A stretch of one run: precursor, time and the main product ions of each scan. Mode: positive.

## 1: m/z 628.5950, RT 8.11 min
Product m/z, rel. int.
252.2725, 5
262.2549, 76
264.2692, 100
280.2641, 12
282.2750, 22
328.2933, 5
340.2974, 21
411.3455, 41
439.3779, 16
593.5316, 29
593.5506, 20
610.5924, 19
610.6216, 5

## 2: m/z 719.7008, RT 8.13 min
Product m/z, rel. int.
59.0653, 14
184.0724, 41
262.2506, 48
280.2596, 13
321.2128, 3
602.5585, 5
602.5863, 100
620.6053, 21

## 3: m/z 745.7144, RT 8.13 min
Product m/z, rel. int.
184.0735, 11
262.2547, 11
264.2678, 11
610.5905, 9
628.6034, 100
646.6128, 33
667.4727, 4
745.7186, 37

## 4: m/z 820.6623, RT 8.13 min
Product m/z, rel. int.
184.0729, 7
185.0759, 1
186.0787, 1
361.2635, 1
579.5338, 1
635.3943, 1
637.6283, 1
761.5953, 1
761.6508, 2
762.6005, 11
779.6052, 1
802.6796, 1
815.7019, 1
816.7010, 1
818.0792, 1
820.6607, 100

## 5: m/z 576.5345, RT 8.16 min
Product m/z, rel. int.
558.5664, 12
559.3239, 12
559.4006, 93
576.5327, 100

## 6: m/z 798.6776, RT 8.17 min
Product m/z, rel. int.
184.0736, 81
185.0693, 4
250.2551, 6
391.2812, 24
618.6125, 63
618.6323, 19
738.5944, 11
739.5444, 22
780.5347, 23
780.6625, 100
781.5741, 6

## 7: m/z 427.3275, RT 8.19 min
Product m/z, rel. int.
100.1143, 6
118.9164, 2
136.9295, 1
162.9451, 16
222.0121, 2
222.0264, 1
264.2678, 3
418.3214, 36
427.3298, 100

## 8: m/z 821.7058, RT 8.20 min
Product m/z, rel. int.
184.0741, 1
608.6319, 1
638.6381, 9
762.6315, 25
821.7047, 100

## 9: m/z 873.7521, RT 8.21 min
Product m/z, rel. int.
184.0737, 17
815.6978, 100
873.7440, 17

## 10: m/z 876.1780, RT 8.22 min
Product m/z, rel. int.
104.1110, 4
184.0724, 37
556.3486, 3
654.6078, 10
655.6139, 3
778.6015, 26
779.6026, 6
779.6387, 4
815.6860, 18
815.7137, 9
816.7075, 17
817.7065, 100
818.7109, 4
837.6713, 69
837.7261, 4
838.6826, 33
838.7211, 4
845.6730, 5
846.1422, 9
846.1700, 19
876.1668, 86

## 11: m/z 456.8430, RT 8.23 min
Product m/z, rel. int.
162.9458, 17
184.0769, 6
264.2671, 5
418.3107, 10
418.3326, 4
426.3171, 9
426.8167, 16
427.3279, 100
427.8299, 21
436.3159, 6
456.8488, 17

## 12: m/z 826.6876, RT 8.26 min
Product m/z, rel. int.
184.0736, 78
654.6172, 14
767.6054, 4
768.5954, 8
778.6080, 31
815.7007, 100
816.7095, 4

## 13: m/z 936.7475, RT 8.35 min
Product m/z, rel. int.
184.0735, 6
851.6949, 7
878.6953, 100
936.7487, 19

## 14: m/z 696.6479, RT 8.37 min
Product m/z, rel. int.
74.0970, 3
100.1130, 13
579.5338, 8
580.5360, 5
581.5424, 100
605.5970, 5
605.6167, 4
614.4688, 5
679.5183, 7
696.6406, 72

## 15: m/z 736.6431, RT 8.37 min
Product m/z, rel. int.
88.1119, 26
100.1140, 20
179.0019, 14
252.2720, 5
264.2731, 9
265.2702, 12
282.2854, 4
283.2896, 7
369.3575, 10
431.2827, 16
601.6119, 5
613.6136, 12
619.6201, 4
630.5936, 4
630.6250, 12
631.6238, 100
637.6318, 15
648.6263, 4
649.6292, 31
649.6658, 7
692.5806, 26
701.5740, 39

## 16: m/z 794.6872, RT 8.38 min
Product m/z, rel. int.
83.0874, 1
100.1130, 8
184.0735, 11
252.2708, 1
264.2663, 3
429.3636, 1
605.5066, 1
614.6192, 1
632.6385, 1
699.2649, 1
735.4781, 1
735.5267, 2
792.1201, 1
794.6849, 100

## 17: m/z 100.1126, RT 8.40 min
Product m/z, rel. int.
53.0424, 4
55.0578, 100
83.0876, 71
100.1141, 64

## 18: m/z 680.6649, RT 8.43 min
Product m/z, rel. int.
59.0633, 13
264.2693, 1
381.2986, 4
383.3147, 6
407.3102, 1
409.3304, 2
435.3483, 4
437.3607, 1
463.3785, 1
491.4082, 1
495.2589, 1
519.4387, 1
547.4746, 2
551.3284, 4
581.5933, 1
604.6004, 3
607.3882, 5
645.5817, 1
662.6465, 1
663.4571, 14
663.5568, 1
680.6642, 100

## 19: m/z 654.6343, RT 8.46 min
Product m/z, rel. int.
100.1136, 1
268.2695, 5
339.2916, 2
355.2815, 2
355.3155, 3
381.3027, 4
383.3108, 7
409.3583, 1
549.4862, 3
555.4559, 2
566.4286, 4
596.4468, 4
618.6044, 1
619.5571, 2
636.6223, 12
654.6327, 100

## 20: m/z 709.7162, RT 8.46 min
Product m/z, rel. int.
59.0624, 2
88.1131, 25
236.2376, 13
254.2443, 6
264.2665, 4
574.5816, 4
586.5938, 9
592.6042, 4
604.6028, 68
610.6192, 7
622.6070, 26
709.7169, 100

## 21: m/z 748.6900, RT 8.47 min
Product m/z, rel. int.
100.1123, 3
262.2522, 7
263.2540, 3
264.2693, 10
265.2720, 6
613.6090, 8
630.6167, 17
631.6215, 100
648.6273, 6
649.6317, 31

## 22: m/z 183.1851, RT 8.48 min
Product m/z, rel. int.
55.0623, 6
59.0614, 1
105.0267, 2
141.1012, 13
141.9252, 6
141.9651, 2
183.1872, 100

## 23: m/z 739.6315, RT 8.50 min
Product m/z, rel. int.
59.0631, 8
88.0770, 1
88.1147, 1
100.1092, 1
278.2904, 3
282.2683, 2
282.2790, 1
369.3416, 1
369.3572, 2
370.3615, 4
440.3564, 2
581.5361, 2
704.5568, 1
704.5923, 2
739.6351, 100

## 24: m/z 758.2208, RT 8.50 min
Product m/z, rel. int.
147.0672, 2
184.0730, 1
207.0332, 1
221.0838, 2
266.9938, 1
281.0516, 17
326.9638, 2
341.0184, 8
355.0699, 5
415.0356, 5
429.0899, 8
489.0651, 1
503.1045, 11
758.2227, 100

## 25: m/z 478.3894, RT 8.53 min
Product m/z, rel. int.
88.0771, 13
88.1134, 100
391.2777, 5
478.3859, 78

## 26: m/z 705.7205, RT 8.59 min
Product m/z, rel. int.
59.0648, 5
88.0814, 4
100.1127, 7
184.0740, 26
185.0776, 5
186.0760, 3
264.2668, 4
266.2822, 11
336.2293, 5
340.3504, 3
407.3475, 3
453.2008, 4
579.5351, 4
588.6188, 6
589.5847, 4
590.5549, 4
606.6201, 56
619.5981, 4
619.6279, 5
647.6395, 9
687.6498, 18
705.7144, 100

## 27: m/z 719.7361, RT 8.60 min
Product m/z, rel. int.
88.1136, 14
100.1133, 6
101.1146, 5
184.0722, 17
283.2850, 11
339.2849, 6
340.3089, 6
579.5334, 4
600.5957, 19
602.6327, 4
604.5365, 20
618.6155, 100
618.6472, 5
620.6226, 16
632.6030, 7
632.6384, 23
632.6559, 7
659.6093, 21
659.6453, 5
660.6281, 6
702.6186, 6
719.7332, 96

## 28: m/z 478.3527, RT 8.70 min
Product m/z, rel. int.
88.0769, 22
88.1134, 100
100.1118, 3
460.1932, 7

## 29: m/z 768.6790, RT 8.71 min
Product m/z, rel. int.
88.1124, 8
89.1160, 1
184.0727, 26
310.3110, 8
361.2680, 6
467.3711, 18
495.3788, 1
495.4076, 19
579.5349, 15
579.5716, 3
627.5092, 4
627.5334, 13
686.6577, 4
750.5340, 1
768.6740, 100

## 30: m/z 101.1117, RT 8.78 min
Product m/z, rel. int.
55.0588, 18
56.0611, 29
59.0652, 22
83.0874, 4
84.0900, 35
101.1130, 100

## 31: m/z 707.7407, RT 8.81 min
Product m/z, rel. int.
59.0638, 5
88.1123, 5
100.1121, 4
184.0732, 5
268.2987, 13
286.3057, 5
590.6201, 21
608.6324, 100
620.6382, 4
630.5363, 11
634.6425, 6
644.6481, 3
672.5853, 11
672.6408, 3
690.6156, 4
690.7221, 53
707.7346, 77

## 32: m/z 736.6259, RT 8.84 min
Product m/z, rel. int.
178.9998, 26
264.2715, 9
283.2710, 5
283.2849, 6
339.2881, 10
340.2852, 8
369.3474, 11
431.2834, 49
433.2516, 8
433.2636, 6
447.2740, 5
493.4135, 5
611.2578, 5
619.6362, 18
632.6264, 7
683.5536, 9
701.5469, 8
701.5767, 100
719.4709, 4
719.5273, 26
719.5637, 13
719.5937, 13

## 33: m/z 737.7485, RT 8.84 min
Product m/z, rel. int.
88.1136, 33
264.2692, 19
282.2804, 3
614.6238, 8
632.6342, 83
650.6422, 30
737.7483, 100

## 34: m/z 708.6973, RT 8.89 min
Product m/z, rel. int.
59.0629, 14
264.2679, 1
409.3302, 4
411.3468, 15
435.3466, 12
437.3604, 1
463.3740, 1
547.4696, 1
575.5021, 9
603.5345, 2
609.6357, 1
632.6340, 4
650.6476, 1
663.4575, 1
691.5876, 1
708.6960, 100

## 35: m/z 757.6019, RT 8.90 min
Product m/z, rel. int.
184.0730, 26
282.2797, 23
361.2744, 19
552.5170, 3
574.4813, 3
672.6270, 100
675.6231, 5
695.6167, 20
722.5229, 4
740.5172, 9
740.5638, 4

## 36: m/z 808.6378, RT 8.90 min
Product m/z, rel. int.
146.9820, 8
184.0726, 60
432.3495, 14
551.5069, 8
625.5172, 37
709.3797, 80
748.6077, 100
749.5099, 47

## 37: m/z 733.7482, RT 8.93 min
Product m/z, rel. int.
266.2818, 9
368.3860, 4
616.6387, 22
634.6481, 100
733.7437, 32

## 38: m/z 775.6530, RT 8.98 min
Product m/z, rel. int.
59.0629, 6
184.0754, 9
185.0763, 6
208.0307, 3
222.0896, 4
262.2569, 6
290.2872, 4
445.2023, 15
445.2198, 8
616.1669, 14
634.5690, 3
640.6349, 3
658.6525, 55
674.6159, 4
674.6506, 13
676.6596, 15
715.4592, 100
716.4698, 5
732.5010, 7
775.6483, 92

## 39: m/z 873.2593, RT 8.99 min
Product m/z, rel. int.
59.0642, 63
184.0753, 100
611.5469, 47
664.9407, 36
664.9771, 36
686.6371, 25
786.6218, 53
813.4320, 54

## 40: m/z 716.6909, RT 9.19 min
Product m/z, rel. int.
59.0638, 25
575.5154, 1
716.6891, 100

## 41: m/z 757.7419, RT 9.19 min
Product m/z, rel. int.
83.0868, 4
100.1135, 61
337.2429, 3
338.2453, 2
697.5911, 6
757.7452, 100

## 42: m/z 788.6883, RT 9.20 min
Product m/z, rel. int.
100.1102, 5
184.0731, 94
185.0765, 9
186.0783, 5
466.3972, 7
577.5099, 4
687.5585, 4
729.4847, 3
747.5549, 3
771.5948, 5
771.6710, 6
788.6776, 100

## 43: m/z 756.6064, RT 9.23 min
Product m/z, rel. int.
100.1135, 5
184.0736, 1
337.2407, 19
397.2959, 2
416.3062, 1
696.5860, 33
756.6040, 100

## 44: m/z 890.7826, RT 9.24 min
Product m/z, rel. int.
261.2209, 7
573.4894, 19
575.5019, 7
576.5089, 3
577.5167, 23
590.4848, 3
591.4941, 7
593.5056, 3
599.5005, 23
601.5187, 8
603.5349, 4
617.5113, 5
837.7298, 8
855.7415, 100
873.7590, 4
890.7734, 87

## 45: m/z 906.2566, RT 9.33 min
Product m/z, rel. int.
147.0657, 1
207.0270, 1
221.0836, 3
266.9978, 1
281.0498, 4
295.1036, 1
341.0146, 6
355.0693, 13
400.9932, 1
415.0392, 1
429.0906, 21
489.0517, 1
503.1161, 2
563.0818, 1
889.2427, 1
906.2578, 100

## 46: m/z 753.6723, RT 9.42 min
Product m/z, rel. int.
59.0629, 11
361.2687, 3
362.2646, 1
362.2764, 2
370.3492, 1
439.3762, 1
471.3838, 1
494.4394, 1
694.5270, 1
753.6631, 100

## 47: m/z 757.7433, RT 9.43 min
Product m/z, rel. int.
100.1132, 19
184.0739, 13
185.0743, 1
337.2507, 2
552.4745, 2
623.5587, 2
669.5385, 3
669.5629, 3
697.5206, 1
697.5776, 4
697.6250, 3
699.5872, 1
722.5845, 5
739.6931, 3
740.5244, 2
757.7464, 100

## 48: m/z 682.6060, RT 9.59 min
Product m/z, rel. int.
161.1324, 3
179.1693, 4
247.2344, 5
279.2370, 14
287.2711, 5
297.2416, 10
369.3525, 100
665.4572, 11
665.4888, 3
665.5844, 23
682.6155, 37

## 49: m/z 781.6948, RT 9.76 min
Product m/z, rel. int.
59.0638, 2
184.0745, 2
467.4045, 3
474.3328, 1
475.3372, 3
476.3385, 6
493.4267, 3
495.4415, 2
510.4477, 1
577.5135, 2
597.4922, 2
598.4855, 4
598.5016, 4
721.4911, 1
722.4797, 6
722.5141, 3
728.6110, 3
728.6396, 1
745.4658, 1
746.6255, 24
764.6373, 5
781.6949, 100

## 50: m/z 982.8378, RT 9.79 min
Product m/z, rel. int.
88.0780, 2
88.1128, 2
100.1109, 1
897.6920, 8
897.7428, 2
900.7132, 20
924.7186, 11
938.6957, 1
965.6758, 1
965.7310, 6
965.7789, 1
982.8237, 100

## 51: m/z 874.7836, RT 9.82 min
Product m/z, rel. int.
83.0869, 1
100.1134, 20
563.5060, 1
594.4564, 1
787.6062, 1
874.7781, 100

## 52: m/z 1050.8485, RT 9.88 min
Product m/z, rel. int.
100.1148, 4
184.0733, 5
708.4382, 1
849.6965, 2
886.6610, 2
937.5494, 1
965.6926, 3
983.7910, 2
990.5994, 3
990.6682, 3
997.6305, 2
997.6795, 3
997.8356, 3
999.8064, 7
1015.8422, 12
1033.8353, 2
1050.8578, 100

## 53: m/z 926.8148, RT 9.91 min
Product m/z, rel. int.
83.0875, 1
100.1132, 18
622.4863, 1
645.4832, 1
646.4908, 2
923.8468, 1
926.8052, 100

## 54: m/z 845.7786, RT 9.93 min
Product m/z, rel. int.
261.2210, 6
262.2248, 3
545.4569, 21
546.4599, 37
547.4733, 54
548.4755, 100
549.4874, 38
550.4914, 66
571.4734, 25
572.4759, 52
573.4873, 25
574.4904, 54
575.5035, 12
576.5056, 24
599.5035, 24
600.5075, 72
601.5182, 12
602.5219, 33
810.7056, 14
828.7159, 71

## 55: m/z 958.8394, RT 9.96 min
Product m/z, rel. int.
88.1117, 3
637.5137, 4
873.6981, 3
875.7101, 4
876.7073, 100
900.7098, 10

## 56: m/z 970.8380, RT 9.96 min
Product m/z, rel. int.
203.1782, 6
269.2280, 4
287.2376, 5
313.2520, 4
337.2729, 14
621.2970, 5
623.5029, 91
625.5180, 53
647.4983, 13
649.5170, 100
651.5339, 5
673.5206, 21
697.5200, 6
845.5458, 16
901.7320, 4
953.7572, 36

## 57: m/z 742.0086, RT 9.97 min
Product m/z, rel. int.
576.8375, 2
576.8578, 1
577.8528, 30
659.9254, 13
742.0068, 100

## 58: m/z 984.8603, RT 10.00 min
Product m/z, rel. int.
88.1125, 5
899.6780, 2
901.7179, 3
902.7303, 72
926.7374, 2
984.8458, 100

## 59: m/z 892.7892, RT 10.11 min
Product m/z, rel. int.
88.1144, 4
102.1303, 1
295.0672, 1
323.0960, 4
575.3775, 4
575.3997, 1
575.5052, 4
577.5253, 6
578.5231, 10
579.5266, 10
580.5356, 8
581.5414, 6
604.5417, 2
605.5393, 1
619.5255, 2
664.4567, 2
815.6370, 1
827.6603, 10
857.7037, 5
875.7089, 2
875.7598, 3
892.7974, 100

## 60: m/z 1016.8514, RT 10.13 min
Product m/z, rel. int.
88.1136, 6
100.1161, 1
576.4965, 4
954.7162, 3
956.6975, 10
956.7538, 6
999.6766, 3
999.6962, 15
1016.8651, 100

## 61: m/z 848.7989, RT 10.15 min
Product m/z, rel. int.
313.2726, 3
547.4732, 10
548.4734, 25
549.4827, 40
550.4913, 52
551.4950, 59
552.5066, 27
553.5084, 30
573.4836, 24
574.4915, 76
575.4945, 100
576.5057, 36
577.5096, 49
578.5209, 6
579.5226, 8
601.5132, 4
602.5209, 15
603.5248, 22
604.5402, 4
605.5402, 7
813.7191, 8
831.7314, 31

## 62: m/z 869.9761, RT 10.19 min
Product m/z, rel. int.
100.1140, 6
113.0954, 59
212.2008, 62
265.2726, 37
266.2770, 9
595.5178, 42
768.5746, 32
782.5438, 32
852.8274, 100
855.7525, 50

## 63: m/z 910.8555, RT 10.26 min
Product m/z, rel. int.
262.2554, 6
269.2274, 6
287.2374, 7
313.2574, 6
327.2937, 6
563.5035, 87
565.5214, 22
577.5197, 5
589.5181, 100
591.5333, 22
603.5359, 6
611.5045, 23
612.6082, 8
613.5202, 21
623.5046, 31
625.5184, 14
630.6185, 20
637.5190, 16
651.5323, 12
828.7142, 46
892.8490, 38
893.7612, 42

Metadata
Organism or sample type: Homo sapiens
Material: plasma
Method: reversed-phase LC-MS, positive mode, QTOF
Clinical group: scleroderma, high risk, borderline pulmonary pressures
Treatment: rest
Dataset: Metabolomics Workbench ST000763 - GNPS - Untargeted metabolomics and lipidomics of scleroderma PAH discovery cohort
